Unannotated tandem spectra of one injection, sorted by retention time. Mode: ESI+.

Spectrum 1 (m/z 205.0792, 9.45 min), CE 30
ABUNDANT: 57.0707; 149.0233
LESS ABUNDANT: 205.0794
LOW ABUNDANCE: 150.0266; 167.0338

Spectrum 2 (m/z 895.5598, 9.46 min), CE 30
ABUNDANT: 600.3000; 644.3536; 644.8534; 687.3643; 851.3994; 852.4080
LESS ABUNDANT: 474.2686; 502.2651; 574.2767; 707.8984; 714.4140; 786.4339; 790.7493; 792.7576; 829.4521; 849.4547; 857.9581; 878.1506

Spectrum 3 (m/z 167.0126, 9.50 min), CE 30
ABUNDANT: 120.0809
LESS ABUNDANT: 84.9602; 102.9706; 121.0843; 149.0234
LOW ABUNDANCE: 107.0859; 120.9811; 121.0653; 125.0710; 125.9641; 126.0552; 127.0392; 127.0503; 131.0496; 142.9671; 143.9761; 143.9966; 149.0713

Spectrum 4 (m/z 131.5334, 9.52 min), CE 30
ABUNDANT: 86.0969
LESS ABUNDANT: 87.0044; 97.0099
LOW ABUNDANCE: 69.0705; 84.0449; 85.0482; 88.0046; 96.0097; 98.0075; 113.9639

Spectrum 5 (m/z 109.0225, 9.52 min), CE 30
ABUNDANT: 87.0045
LESS ABUNDANT: 86.0069; 96.0097
LOW ABUNDANCE: 67.0549; 77.9992; 94.0123; 95.0121

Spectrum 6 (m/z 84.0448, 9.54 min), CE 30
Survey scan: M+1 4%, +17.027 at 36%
ABUNDANT: 84.0449
LESS ABUNDANT: 56.0503
LOW ABUNDANCE: 55.0550; 57.0342; 74.0971

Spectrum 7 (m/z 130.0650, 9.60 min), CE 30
ABUNDANT: 84.0448
LESS ABUNDANT: 87.0044
LOW ABUNDANCE: 84.0812; 85.0481; 96.0096; 113.9638

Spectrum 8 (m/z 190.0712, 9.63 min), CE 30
ABUNDANT: 149.0233
LESS ABUNDANT: 167.0553
LOW ABUNDANCE: 121.0285; 150.0266; 167.0342

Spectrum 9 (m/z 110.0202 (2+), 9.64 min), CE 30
ABUNDANT: 87.0045; 96.0097
LESS ABUNDANT: 98.5124; 113.9638; 131.9743
LOW ABUNDANCE: 55.0550; 68.0501; 69.0705; 72.9376; 77.9990; 82.0656; 86.0068; 87.5061; 88.0042; 94.0122; 97.0100; 154.9898

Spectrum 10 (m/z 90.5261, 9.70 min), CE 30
ABUNDANT: 72.0814
LOW ABUNDANCE: 70.0658; 72.0450; 73.0847

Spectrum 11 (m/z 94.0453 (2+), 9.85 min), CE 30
ABUNDANT: 71.0297; 80.0349; 91.0546
LESS ABUNDANT: 53.0394; 59.5218; 67.0548; 71.5301; 72.0284; 78.0374; 80.5354; 82.5375; 105.0450
LOW ABUNDANCE: 54.0345; 68.5270; 81.0337; 91.5428; 92.0580; 100.0245

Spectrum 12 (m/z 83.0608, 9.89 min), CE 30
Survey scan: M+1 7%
ABUNDANT: 56.0502; 83.0609
LESS ABUNDANT: 55.0550
LOW ABUNDANCE: 57.0343; 59.0499; 60.0450; 73.0655

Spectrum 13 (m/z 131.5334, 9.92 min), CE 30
ABUNDANT: 86.0968
LESS ABUNDANT: 87.0044; 88.0046; 97.0098
LOW ABUNDANCE: 69.0705; 84.0449; 85.0481; 89.0023; 96.0096; 98.0074; 106.0149; 113.9638

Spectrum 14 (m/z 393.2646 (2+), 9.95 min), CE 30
ABUNDANT: 89.0602; 133.0860; 149.0232; 150.0267
LESS ABUNDANT: 57.0705; 71.0861; 99.0807; 167.0341
LOW ABUNDANCE: 56.4813; 58.3466; 92.6736; 107.0702; 142.3342; 155.0099; 167.1092; 177.1116; 284.1750; 325.3671

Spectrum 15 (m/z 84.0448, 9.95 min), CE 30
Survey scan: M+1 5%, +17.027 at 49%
ABUNDANT: 84.0448
LESS ABUNDANT: 56.0502
LOW ABUNDANCE: 57.0342

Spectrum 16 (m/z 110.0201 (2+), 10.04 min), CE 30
ABUNDANT: 87.0044; 96.0096
LESS ABUNDANT: 98.5123; 113.9638; 131.9742
LOW ABUNDANCE: 69.0705; 77.9991; 86.0068; 87.5059; 88.0043; 94.0122; 96.5109; 97.0098

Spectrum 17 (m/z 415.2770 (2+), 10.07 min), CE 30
ABUNDANT: 89.0600; 133.0860
LESS ABUNDANT: 87.0450
LOW ABUNDANCE: 67.7145; 81.0704; 99.0812; 115.1219; 119.0860; 131.0704; 141.7419; 143.1070; 161.8601; 177.1124; 247.8380; 299.3357; 592.8209; 716.1188; 762.0541

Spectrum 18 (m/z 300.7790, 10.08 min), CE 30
ABUNDANT: 58.0659; 140.1433
LESS ABUNDANT: 263.7327
LOW ABUNDANCE: 57.0706; 59.0692; 123.1167; 141.1470; 264.2346

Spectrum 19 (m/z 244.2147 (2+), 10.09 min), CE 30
ABUNDANT: 58.0659; 140.1432; 207.6706; 348.2855
LESS ABUNDANT: 57.0706; 112.0508; 113.0347; 208.1721; 216.1014; 244.2135; 374.3012
LOW ABUNDANCE: 70.0658; 86.0970; 154.1226; 171.1254; 171.1387; 235.1655; 349.2876

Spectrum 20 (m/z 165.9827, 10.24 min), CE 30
ABUNDANT: 120.0809
LESS ABUNDANT: 142.9668
LOW ABUNDANCE: 84.9601; 102.9706; 121.0842; 131.0490; 149.0233; 149.0597

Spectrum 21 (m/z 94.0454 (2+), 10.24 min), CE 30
ABUNDANT: 71.0297; 80.0349; 91.0546
LESS ABUNDANT: 53.0394; 59.5217; 67.0549; 68.5270; 71.5301; 80.5357; 82.5375; 105.0449
LOW ABUNDANCE: 72.0283; 78.0376; 81.0337; 89.0401; 91.5428; 92.0581; 100.0250

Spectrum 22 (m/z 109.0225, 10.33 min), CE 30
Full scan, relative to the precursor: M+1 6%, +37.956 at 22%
ABUNDANT: 87.0044
LESS ABUNDANT: 86.0068; 96.0096
LOW ABUNDANCE: 67.0549; 77.9992; 94.0122; 95.0119

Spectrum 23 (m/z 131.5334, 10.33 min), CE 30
ABUNDANT: 86.0968
LESS ABUNDANT: 87.0044; 88.0046; 97.0098
LOW ABUNDANCE: 69.0705; 84.0448; 85.0482; 86.0605; 89.0022; 96.0097; 98.0075; 106.0151; 113.9638; 115.9642

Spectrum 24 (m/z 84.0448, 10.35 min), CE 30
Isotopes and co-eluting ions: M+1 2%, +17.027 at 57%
ABUNDANT: 84.0448
LESS ABUNDANT: 56.0502
LOW ABUNDANCE: 55.0549; 57.0342

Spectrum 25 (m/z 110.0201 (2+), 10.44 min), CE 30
ABUNDANT: 87.0044; 96.0096
LESS ABUNDANT: 98.5123; 113.9638; 131.9742
LOW ABUNDANCE: 69.0705; 72.9376; 77.9990; 86.0066; 87.5059; 94.0122; 97.0098; 154.9900

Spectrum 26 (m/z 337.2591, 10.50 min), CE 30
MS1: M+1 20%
ABUNDANT: 292.2016
LESS ABUNDANT: 293.2047
LOW ABUNDANCE: 209.1283

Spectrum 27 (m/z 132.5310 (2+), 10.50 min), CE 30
ABUNDANT: 86.0968
LESS ABUNDANT: 97.0098; 98.0075
LOW ABUNDANCE: 69.0705; 87.1001; 88.0046; 88.0219; 89.0023; 99.5125; 100.5102; 107.0128; 108.5177; 109.5152

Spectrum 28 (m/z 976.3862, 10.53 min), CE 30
ABUNDANT: 429.1825; 440.2127; 458.2237; 475.2873; 603.3848; 604.3865; 644.3102; 750.4558; 751.4547; 755.3552; 877.4293; 897.5211; 898.5261; 927.4683; 947.9811; 948.4750; 968.5552; 969.5645

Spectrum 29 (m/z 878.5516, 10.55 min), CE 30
ABUNDANT: 440.2130; 458.2243; 475.2877; 484.7812; 603.3810; 604.3807; 644.3069; 750.4516; 751.4509; 755.3494; 785.0587; 876.9297
LESS ABUNDANT: 411.2596; 517.3505; 626.3045; 735.3290; 751.8755; 855.7476

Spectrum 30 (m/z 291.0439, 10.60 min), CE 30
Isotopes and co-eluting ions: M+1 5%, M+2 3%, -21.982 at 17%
ABUNDANT: 291.0439
LESS ABUNDANT: 116.0706; 148.0426; 273.1848
LOW ABUNDANCE: 107.0859; 127.9790; 189.7740; 200.2013; 223.1704; 231.0410; 252.0946

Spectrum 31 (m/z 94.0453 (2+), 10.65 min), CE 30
ABUNDANT: 71.0297; 80.0349
LESS ABUNDANT: 53.0394; 59.5218; 71.5302; 82.5375; 91.0546; 105.0450
LOW ABUNDANCE: 54.0346; 67.0549; 68.5270; 72.0284; 78.0374; 80.5357; 81.0334; 91.5429; 92.0579; 100.0247

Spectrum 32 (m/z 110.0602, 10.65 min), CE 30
ABUNDANT: 87.0044; 96.0096
LOW ABUNDANCE: 69.0705; 72.9375; 77.9990; 88.0043; 94.0122; 97.0098; 110.0602

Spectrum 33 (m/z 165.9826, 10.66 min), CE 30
ABUNDANT: 120.0809
LESS ABUNDANT: 142.9668
LOW ABUNDANCE: 84.9601; 121.0841; 131.0491; 149.0232; 149.0596

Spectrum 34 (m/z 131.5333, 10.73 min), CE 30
ABUNDANT: 86.0968
LESS ABUNDANT: 87.0044; 88.0045; 97.0098
LOW ABUNDANCE: 69.0705; 84.0448; 85.0481; 86.0605; 89.0022; 96.0096; 98.0074; 106.0150; 111.0203; 113.9637; 115.9642

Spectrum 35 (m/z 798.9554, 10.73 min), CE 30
ABUNDANT: 411.2579; 440.2127; 458.2214; 475.2869; 603.3785; 626.3082; 750.4478; 751.4499; 755.3490; 785.0543
LESS ABUNDANT: 459.2273; 484.7789; 604.3798; 632.3407; 644.3055; 646.8206; 664.4226; 735.4570

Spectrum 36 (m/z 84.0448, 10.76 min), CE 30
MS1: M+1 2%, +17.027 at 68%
ABUNDANT: 84.0448
LESS ABUNDANT: 56.0502
LOW ABUNDANCE: 55.0549; 57.0342

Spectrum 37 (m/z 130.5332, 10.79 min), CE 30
ABUNDANT: 84.0448; 87.0044
LESS ABUNDANT: 96.0096; 97.0098
LOW ABUNDANCE: 84.0812; 85.0481; 88.0045; 113.9637

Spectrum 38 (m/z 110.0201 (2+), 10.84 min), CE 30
ABUNDANT: 87.0044; 96.0096
LESS ABUNDANT: 98.5123; 113.9638; 131.9742
LOW ABUNDANCE: 69.0705; 77.9990; 86.0068; 87.5061; 88.0044; 94.0121; 97.0098

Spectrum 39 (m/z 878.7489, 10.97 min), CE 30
ABUNDANT: 440.2118; 458.2211; 475.2876; 603.3826; 604.3849; 644.3187; 750.4451; 755.3582; 785.0530; 855.4286; 855.7518
LESS ABUNDANT: 572.2693; 622.8353; 735.4542; 751.4543; 757.3801; 863.4510; 876.9219

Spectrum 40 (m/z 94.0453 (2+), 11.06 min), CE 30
ABUNDANT: 71.0297; 80.0348
LESS ABUNDANT: 53.0393; 59.5217; 68.5270; 71.5301; 82.5375; 91.0546
LOW ABUNDANCE: 54.0346; 62.0244; 67.0549; 72.0285; 78.0376; 80.5355; 81.0337; 83.0381; 91.5426; 105.0449

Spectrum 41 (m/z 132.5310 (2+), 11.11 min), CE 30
ABUNDANT: 86.0968
LESS ABUNDANT: 88.0046; 89.0023; 97.0098; 98.0075; 99.5125; 100.5102
LOW ABUNDANCE: 69.0704; 87.1001; 88.0219; 106.0149; 108.5176; 109.5154; 111.0203; 115.9643

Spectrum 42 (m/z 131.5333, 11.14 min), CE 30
ABUNDANT: 86.0968; 97.0098
LESS ABUNDANT: 87.0044; 88.0046; 96.0097; 98.0074
LOW ABUNDANCE: 69.0705; 84.0449; 85.0482; 89.0022; 90.0553; 106.0151; 111.0204; 113.9638; 115.9641

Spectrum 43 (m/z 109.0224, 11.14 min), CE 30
ABUNDANT: 87.0045; 96.0097
LESS ABUNDANT: 86.0068
LOW ABUNDANCE: 67.0549; 77.9991; 94.0122; 95.0120; 105.0150

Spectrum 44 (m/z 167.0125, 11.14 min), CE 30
ABUNDANT: 120.0808
LESS ABUNDANT: 84.9601; 121.0841; 149.0232
LOW ABUNDANCE: 102.9704; 103.0547; 107.0494; 120.9808; 125.0708; 125.9641; 126.0550; 127.0391; 127.0502; 131.0492; 142.9668; 143.9759; 143.9968; 149.0597

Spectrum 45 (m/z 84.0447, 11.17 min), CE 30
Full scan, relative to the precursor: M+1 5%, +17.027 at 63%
ABUNDANT: 84.0448
LESS ABUNDANT: 56.0502
LOW ABUNDANCE: 55.0549; 57.0342

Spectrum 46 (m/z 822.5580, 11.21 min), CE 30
ABUNDANT: 519.2574; 614.3618; 618.3257; 619.3264; 761.4298
LESS ABUNDANT: 461.2770; 482.3104; 483.2582; 520.2599; 597.3381; 600.3154; 615.3672; 762.4308
LOW ABUNDANCE: 601.3109; 747.9055; 804.9540

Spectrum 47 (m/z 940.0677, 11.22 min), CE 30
ABUNDANT: 519.2560; 614.3618; 615.3650; 618.3239; 761.4337
LESS ABUNDANT: 461.2766; 482.3081; 503.2278; 597.3345; 600.3102; 601.3059; 611.3511; 619.3292; 747.9084; 762.4323; 832.4685; 833.4607; 903.5036

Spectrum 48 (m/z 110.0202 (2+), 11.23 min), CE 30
ABUNDANT: 87.0044; 96.0096
LESS ABUNDANT: 98.5123; 113.9638; 131.9742
LOW ABUNDANCE: 69.0705; 72.9377; 77.9993; 86.0068; 87.5058; 88.0046; 94.0121; 97.0098; 154.9901

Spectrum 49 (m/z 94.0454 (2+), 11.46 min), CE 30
ABUNDANT: 71.0297; 80.0349
LESS ABUNDANT: 53.0394; 54.0346; 67.0549; 68.5270; 71.5301; 82.5376; 91.0547; 91.5430; 105.0450
LOW ABUNDANCE: 53.9982; 59.5218; 72.0284; 80.5356; 81.0337; 100.0245; 118.0350

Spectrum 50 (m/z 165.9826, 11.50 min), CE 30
ABUNDANT: 120.0809
LESS ABUNDANT: 142.9668
LOW ABUNDANCE: 84.9602; 121.0843; 131.0492; 149.0234; 149.0596

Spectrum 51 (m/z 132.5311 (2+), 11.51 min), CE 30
ABUNDANT: 86.0969
LESS ABUNDANT: 88.0046; 89.0023; 97.0098; 98.0075; 99.5125; 100.5102; 108.5177
LOW ABUNDANCE: 69.0705; 87.1001; 88.0220; 106.0150; 107.0127; 109.5154; 111.0205; 112.0181; 115.9642; 117.9596

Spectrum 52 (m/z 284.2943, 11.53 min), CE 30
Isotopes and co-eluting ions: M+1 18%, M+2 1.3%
ABUNDANT: 284.2947
LOW ABUNDANCE: 284.2299

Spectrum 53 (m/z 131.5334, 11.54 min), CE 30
ABUNDANT: 86.0969; 87.0044; 88.0046; 97.0098
LESS ABUNDANT: 85.0482; 89.0023; 96.0097; 98.0075
LOW ABUNDANCE: 69.0705; 84.0448; 90.0555; 100.0147; 106.0150; 111.0204; 112.0181; 113.9638; 115.9643; 116.9722

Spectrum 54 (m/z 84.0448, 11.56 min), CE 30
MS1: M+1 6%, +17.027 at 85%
ABUNDANT: 84.0448
LESS ABUNDANT: 56.0502
LOW ABUNDANCE: 55.0549; 57.0342

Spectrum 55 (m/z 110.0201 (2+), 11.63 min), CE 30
ABUNDANT: 87.0045
LESS ABUNDANT: 96.0097; 98.5124; 113.9638; 131.9743
LOW ABUNDANCE: 69.0705; 77.9992; 86.0069; 86.5060; 87.5059; 88.0045; 94.0123; 97.0099

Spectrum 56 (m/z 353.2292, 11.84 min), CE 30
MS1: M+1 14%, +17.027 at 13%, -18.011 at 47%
ABUNDANT: 353.2278
LESS ABUNDANT: 74.0968; 89.9632; 95.0858
LOW ABUNDANCE: 82.0934; 84.0801; 109.1015; 132.0112; 223.1323; 243.1650; 282.7450; 311.9855

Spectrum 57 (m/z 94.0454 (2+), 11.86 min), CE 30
ABUNDANT: 71.0297; 80.0349; 91.0546
LESS ABUNDANT: 53.0393; 54.0346; 59.5218; 67.0548; 71.5303; 82.5375; 105.0451
LOW ABUNDANCE: 62.0244; 68.5271; 72.0285; 78.0375; 80.5356; 83.0386; 91.5428; 92.0580

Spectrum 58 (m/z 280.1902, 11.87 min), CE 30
ABUNDANT: 149.0232
LESS ABUNDANT: 57.0706; 150.0266; 280.1904
LOW ABUNDANCE: 58.0740; 71.0861; 167.0338; 168.0654

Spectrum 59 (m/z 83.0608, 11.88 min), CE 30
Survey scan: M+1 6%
ABUNDANT: 56.0503
LESS ABUNDANT: 55.0551; 83.0609
LOW ABUNDANCE: 57.0343; 59.0499; 70.0659; 74.0971

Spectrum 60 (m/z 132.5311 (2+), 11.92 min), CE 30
ABUNDANT: 86.0968; 97.0098; 98.0075
LESS ABUNDANT: 88.0046; 89.0023; 99.5125; 100.5102; 108.5176; 109.5153
LOW ABUNDANCE: 87.1001; 99.0059; 106.0149; 107.0127; 111.0204; 112.0179; 115.9641; 117.9596; 135.9700

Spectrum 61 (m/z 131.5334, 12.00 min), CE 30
ABUNDANT: 86.0969; 87.0044; 88.0046; 97.0098
LESS ABUNDANT: 89.0023; 96.0097; 98.0075; 106.0150; 111.0203; 113.9638; 115.9642
LOW ABUNDANCE: 69.0705; 78.9993; 84.0448; 85.0482; 100.0147; 107.0127; 116.9721

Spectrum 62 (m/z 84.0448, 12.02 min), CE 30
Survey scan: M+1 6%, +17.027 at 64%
ABUNDANT: 84.0449
LESS ABUNDANT: 56.0503

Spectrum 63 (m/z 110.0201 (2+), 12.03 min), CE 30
ABUNDANT: 87.0045; 96.0097
LESS ABUNDANT: 97.0099; 98.5123; 113.9639; 131.9743
LOW ABUNDANCE: 69.0705; 77.9994; 86.0069; 87.5057; 88.0046; 94.0121; 96.5114

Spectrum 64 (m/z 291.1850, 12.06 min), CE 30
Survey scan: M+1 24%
ABUNDANT: 291.1853
LOW ABUNDANCE: 248.1300

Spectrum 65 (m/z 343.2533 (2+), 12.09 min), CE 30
ABUNDANT: 236.1931; 236.6949; 388.3041
LESS ABUNDANT: 123.1169; 216.1226; 270.2786; 301.1402; 302.1435
LOW ABUNDANCE: 57.0705; 81.0701; 92.6723; 95.0859; 99.0444; 145.0495; 159.0651; 175.1115; 243.1392; 297.8907

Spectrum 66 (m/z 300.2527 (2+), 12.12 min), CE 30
ABUNDANT: 102.0916; 123.1169; 416.3366
LESS ABUNDANT: 62.0608; 81.0704; 95.0860; 145.0493; 163.1477; 258.2703; 298.3102; 300.2536; 417.3401; 538.4454
LOW ABUNDANCE: 57.0706; 103.0948; 232.1005; 272.2941; 282.2787

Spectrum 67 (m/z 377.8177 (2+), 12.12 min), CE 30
ABUNDANT: 234.1773
LESS ABUNDANT: 84.0812; 102.0916; 123.1168; 234.6787; 284.1852; 288.2887; 302.1960
LOW ABUNDANCE: 62.0607; 81.0704; 166.1590; 235.1811; 303.2003; 406.2952; 424.3061

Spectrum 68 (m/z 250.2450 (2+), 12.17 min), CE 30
ABUNDANT: 57.0706; 200.2009; 359.3628
LESS ABUNDANT: 58.0659; 85.0652; 158.0808; 200.7023; 232.1008; 298.3115; 360.3652
LOW ABUNDANCE: 67.0548; 81.0703; 95.0858; 152.0466; 186.0768; 189.1606; 204.0872; 232.0798

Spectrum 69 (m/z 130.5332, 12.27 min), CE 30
ABUNDANT: 84.0448; 87.0044; 97.0098
LESS ABUNDANT: 88.0046; 96.0096; 113.9638
LOW ABUNDANCE: 84.0812; 85.0481; 86.0068; 106.0150; 110.0200; 111.0203; 115.9641

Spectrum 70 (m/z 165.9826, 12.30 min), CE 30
ABUNDANT: 120.0808
LESS ABUNDANT: 142.9668
LOW ABUNDANCE: 121.0843; 131.0491; 149.0231; 149.0597; 165.9828

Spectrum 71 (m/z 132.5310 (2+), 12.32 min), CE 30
ABUNDANT: 86.0968; 88.0046; 89.0022; 97.0098; 98.0075; 99.5124; 100.5101
LESS ABUNDANT: 106.0150; 107.0127; 108.5176; 109.5153; 111.0202; 115.9642; 117.9596
LOW ABUNDANCE: 87.1000; 100.0144; 135.9698; 138.9799

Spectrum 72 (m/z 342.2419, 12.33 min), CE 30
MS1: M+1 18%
ABUNDANT: 241.1219; 297.1847
LESS ABUNDANT: 133.0647; 242.1264
LOW ABUNDANCE: 57.0706; 71.0861; 151.0753; 228.1252; 229.1302; 296.2240; 298.1877; 301.1410; 342.2430

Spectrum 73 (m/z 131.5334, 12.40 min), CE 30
ABUNDANT: 86.0968; 87.0044; 88.0046; 97.0098
LESS ABUNDANT: 89.0023; 96.0097; 98.0074; 106.0150; 111.0203; 115.9642
LOW ABUNDANCE: 78.9992; 85.0481; 100.0146; 107.0126; 109.0195; 113.9638; 116.9720; 117.9596

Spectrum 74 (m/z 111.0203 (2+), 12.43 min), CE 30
ABUNDANT: 87.0044; 96.0096; 97.0098
LESS ABUNDANT: 55.0550; 69.0705; 83.0496; 88.0045; 88.5034; 98.5123; 113.9638; 131.9742
LOW ABUNDANCE: 68.0501; 87.5057; 98.0075; 99.5127; 106.0148; 115.9640; 133.9745

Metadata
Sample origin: Mus musculus
MS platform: Thermo Q Exactive Orbitrap
Time: day 21 after surgery
Material: kidney
Method: positive mode
Treatment: sham surgery
Strain: C57BL/6
Dataset: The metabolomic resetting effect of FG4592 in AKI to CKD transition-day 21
